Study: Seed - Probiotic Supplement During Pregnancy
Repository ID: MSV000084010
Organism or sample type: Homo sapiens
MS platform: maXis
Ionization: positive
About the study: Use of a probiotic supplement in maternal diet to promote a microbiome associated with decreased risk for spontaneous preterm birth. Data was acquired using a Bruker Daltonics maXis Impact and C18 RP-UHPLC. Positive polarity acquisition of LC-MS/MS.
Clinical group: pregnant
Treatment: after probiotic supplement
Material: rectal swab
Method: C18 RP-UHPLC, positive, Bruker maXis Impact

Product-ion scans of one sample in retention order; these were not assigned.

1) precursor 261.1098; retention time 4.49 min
160.9904 , 4.2
214.2160 , 10.2
261.1079 , 100.0

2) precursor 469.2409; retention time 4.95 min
128.1427 , 100.0
154.1227 , 24.2
282.2366 , 25.3
466.2494 , 61.0
467.2300 , 32.3
467.3582 , 22.5
469.2401 , 89.0

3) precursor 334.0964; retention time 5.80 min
77.0384 , 3.5
105.0335 , 83.5
106.0371 , 7.4
149.0597 , 100.0
150.0633 , 10.3
160.9911 , 54.2
161.9941 , 3.6
179.0015 , 36.4
180.0052 , 2.3
197.0126 , 18.6
215.0225 , 5.7
249.0440 , 8.0
267.0541 , 5.5
327.0553 , 2.0

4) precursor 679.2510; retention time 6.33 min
337.1046 , 100.0
338.1075 , 23.8
339.1095 , 2.6
365.1355 , 70.4
366.1393 , 17.4

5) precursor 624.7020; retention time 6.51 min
393.9722 , 3.2
475.9967 , 2.8
477.9912 , 4.8
540.0077 , 11.1
558.0176 , 3.8
622.0312 , 100.0
623.0345 , 18.7
624.7014 , 4.7

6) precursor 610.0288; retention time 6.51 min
89.0596 , 1.3
133.0858 , 1.4
166.0939 , 2.6
177.1130 , 3.6
287.1468 , 1.3
365.1423 , 3.6
366.1396 , 1.3
427.3596 , 1.3
451.2349 , 1.7
452.2282 , 1.1
481.2559 , 1.2
551.2999 , 1.2
586.3580 , 1.1
595.3530 , 1.9
608.0157 , 8.2
608.3461 , 4.9
608.4365 , 1.2
610.0247 , 100.0

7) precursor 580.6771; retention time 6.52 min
89.0583 , 3.2
121.0660 , 3.2
124.0829 , 2.1
133.0870 , 5.3
144.0793 , 1.6
147.0794 , 0.9
155.0695 , 0.9
163.0776 , 1.0
174.0685 , 0.9
177.1123 , 3.3
227.1325 , 1.1
233.0730 , 1.3
247.2066 , 1.5
277.1051 , 1.0
287.1492 , 0.9
365.1418 , 1.0
407.2066 , 1.8
451.2378 , 2.0
463.2499 , 1.0
495.2572 , 1.1
515.7770 , 1.2
551.3022 , 1.3
578.3662 , 17.0
578.6659 , 6.1
578.8671 , 8.6
579.0013 , 9.6
580.6740 , 100.0

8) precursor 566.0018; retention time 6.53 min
89.0604 , 2.7
121.0640 , 3.6
124.0832 , 1.4
133.0846 , 3.8
165.0891 , 1.6
188.1044 , 1.7
199.0946 , 1.2
227.1302 , 1.3
247.2042 , 1.4
309.1932 , 1.1
363.1829 , 1.8
375.2029 , 1.2
404.2256 , 1.1
407.2013 , 2.4
408.2087 , 1.2
451.2271 , 3.3
452.2342 , 1.5
495.2581 , 1.7
534.3405 , 2.0
551.3027 , 1.4
563.3563 , 1.3
563.9928 , 14.2
564.3262 , 11.7
565.9980 , 100.0

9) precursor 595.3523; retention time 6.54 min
111.0407 , 2.4
124.0830 , 2.4
133.0849 , 4.4
177.1112 , 3.5
184.0747 , 2.2
365.1371 , 4.4
407.2060 , 3.0
449.1212 , 2.3
551.6497 , 3.8
552.3198 , 2.6
556.6544 , 4.2
592.4075 , 6.0
593.3414 , 8.6
593.4184 , 2.8
593.6819 , 9.5
595.3525 , 100.0

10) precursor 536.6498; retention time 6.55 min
89.0603 , 6.0
121.0653 , 2.6
124.0817 , 1.4
133.0869 , 1.8
155.0705 , 1.8
177.1147 , 2.3
233.0681 , 1.7
247.2061 , 2.1
271.1529 , 2.9
287.1514 , 2.6
331.1802 , 2.2
361.1837 , 1.9
365.1414 , 1.6
371.1601 , 1.6
375.2061 , 1.6
405.2118 , 2.3
407.2083 , 2.6
420.2245 , 1.3
451.2337 , 3.6
495.2612 , 1.8
519.9692 , 1.3
529.2983 , 1.3
534.3397 , 31.7
534.6467 , 13.5
534.8448 , 18.9
534.9765 , 10.0
536.6488 , 100.0

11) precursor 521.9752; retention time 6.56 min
89.0596 , 5.1
121.0660 , 2.2
133.0868 , 5.1
144.0807 , 1.8
147.0826 , 2.3
155.0698 , 1.7
166.0926 , 2.5
183.1036 , 2.1
218.1024 , 1.7
227.1322 , 1.9
233.0708 , 2.2
243.1230 , 2.2
247.2069 , 2.6
273.1351 , 1.7
277.0938 , 2.2
315.1807 , 1.7
353.1913 , 2.1
375.2013 , 3.9
407.2057 , 2.7
451.2326 , 3.6
490.3192 , 4.5
490.8134 , 2.1
507.2827 , 2.6
519.3781 , 2.1
519.9677 , 18.4
520.3038 , 14.3
521.9732 , 100.0

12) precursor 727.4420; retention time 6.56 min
89.0596 , 1.3
121.0657 , 1.3
124.0807 , 0.6
133.0873 , 2.0
166.0931 , 0.6
177.1116 , 1.0
247.2069 , 1.0
291.2335 , 1.1
371.1587 , 0.6
724.4307 , 1.0
724.9352 , 0.8
725.4481 , 0.7
727.4391 , 100.0

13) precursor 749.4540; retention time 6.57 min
89.0609 , 1.1
133.0868 , 2.0
144.0782 , 0.8
177.1130 , 1.1
247.2074 , 1.0
291.2327 , 0.7
746.4401 , 1.0
746.9467 , 1.7
747.4709 , 0.5
749.4526 , 100.0

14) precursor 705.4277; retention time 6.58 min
89.0605 , 1.2
102.0677 , 0.7
121.0660 , 0.6
124.0824 , 0.5
133.0885 , 1.3
177.1136 , 0.7
247.2083 , 1.0
291.2364 , 1.1
319.1973 , 1.2
337.2072 , 0.9
365.1377 , 2.7
702.4206 , 0.8
702.9235 , 0.7
705.4262 , 100.0

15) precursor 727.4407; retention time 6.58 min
89.0606 , 0.9
121.0666 , 0.6
133.0872 , 1.2
177.1136 , 0.9
247.2089 , 1.0
291.2300 , 0.5
724.4346 , 0.8
724.9354 , 0.8
727.4397 , 100.0

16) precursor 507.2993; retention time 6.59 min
89.0612 , 7.8
119.0882 , 7.0
147.0821 , 7.6
227.1280 , 6.9
319.1930 , 7.1
337.2085 , 12.0
505.2981 , 30.5
507.3016 , 100.0

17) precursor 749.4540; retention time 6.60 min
89.0595 , 1.3
102.0682 , 1.2
133.0876 , 2.2
149.0978 , 1.3
177.1132 , 2.2
291.2330 , 1.3
321.2535 , 1.0
661.9111 , 1.1
683.4100 , 2.6
683.9086 , 4.4
684.4249 , 1.1
691.3950 , 2.2
691.9060 , 1.0
705.4190 , 1.1
713.4093 , 1.0
746.9530 , 1.9
749.4525 , 100.0

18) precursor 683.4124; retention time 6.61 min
89.0597 , 0.7
121.0650 , 0.9
124.0814 , 0.6
133.0856 , 1.8
177.1128 , 0.9
247.2050 , 1.3
337.1058 , 0.6
366.1436 , 0.5
680.4014 , 1.1
680.4696 , 0.7
680.9039 , 0.9
681.4082 , 0.7
683.4109 , 100.0

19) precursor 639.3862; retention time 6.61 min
89.0606 , 0.7
102.0694 , 0.6
121.0649 , 0.7
133.0870 , 1.3
155.1003 , 0.5
177.1125 , 0.5
247.2098 , 0.7
291.2332 , 0.7
596.3329 , 0.8
596.8355 , 0.7
636.3738 , 1.5
636.8811 , 0.8
637.3672 , 0.5
639.3845 , 100.0

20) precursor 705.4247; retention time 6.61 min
73.0287 , 0.6
133.0879 , 1.0
177.1125 , 1.3
227.1348 , 0.6
291.2315 , 0.7
337.2078 , 1.0
343.2305 , 0.7
365.1395 , 3.1
366.1429 , 0.6
407.1994 , 0.6
507.2867 , 0.6
595.3461 , 0.6
639.3830 , 1.4
639.8823 , 1.1
648.8867 , 0.6
661.3934 , 1.1
701.8872 , 0.6
702.4108 , 1.4
702.9352 , 0.7
703.4067 , 1.2
705.4242 , 100.0

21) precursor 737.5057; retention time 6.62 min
705.4279 , 1.5
705.9249 , 1.4
706.4295 , 1.0
713.9135 , 0.6
734.4281 , 1.0
735.4351 , 0.8
735.4913 , 0.6
737.5045 , 100.0

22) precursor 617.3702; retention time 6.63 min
89.0596 , 1.3
121.0650 , 0.8
289.9431 , 1.2
291.9381 , 0.8
311.9475 , 0.9
321.2419 , 1.3
329.9600 , 1.1
331.9547 , 2.2
333.9494 , 1.4
351.9614 , 1.6
353.9562 , 1.3
373.9646 , 1.1
391.9817 , 0.8
393.9720 , 6.0
395.9695 , 0.9
413.9759 , 2.7
415.9711 , 2.0
416.9571 , 0.9
455.9864 , 4.1
457.9857 , 1.7
475.9923 , 3.9
477.9893 , 8.3
540.0070 , 19.3
558.0172 , 6.2
614.3644 , 2.7
614.8610 , 1.7
615.3667 , 1.1
617.3693 , 100.0

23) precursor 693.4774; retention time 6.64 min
661.3911 , 1.9
661.8982 , 0.7
690.3937 , 1.1
693.4752 , 100.0

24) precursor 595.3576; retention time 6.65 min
121.0663 , 0.8
124.0812 , 0.6
133.0870 , 1.7
177.1137 , 1.6
301.1443 , 0.6
301.1711 , 0.6
532.2863 , 0.7
553.3083 , 0.7
592.3483 , 2.7
592.4704 , 0.6
592.8519 , 2.1
595.3566 , 100.0

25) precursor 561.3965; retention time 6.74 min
560.3472 , 0.6
561.3979 , 100.0

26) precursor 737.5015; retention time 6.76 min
734.4420 , 26.2
734.9432 , 20.2
735.4466 , 13.2
735.9545 , 2.6
737.5000 , 100.0

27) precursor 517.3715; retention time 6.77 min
133.0844 , 0.5
517.3713 , 100.0

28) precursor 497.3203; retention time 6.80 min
89.0597 , 2.3
133.0858 , 2.5
144.0796 , 1.2
177.1121 , 0.8
243.0466 , 0.7
265.1611 , 0.7
379.1590 , 2.3
385.1735 , 0.9
397.1761 , 1.3
415.1880 , 2.6
433.1930 , 2.2
477.2966 , 1.7
478.3033 , 1.3
494.3112 , 1.5
494.8101 , 2.4
495.3201 , 3.4
497.3189 , 100.0

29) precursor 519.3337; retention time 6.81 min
517.3714 , 100.0
519.3323 , 72.2

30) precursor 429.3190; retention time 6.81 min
386.1847 , 1.0
429.3188 , 100.0
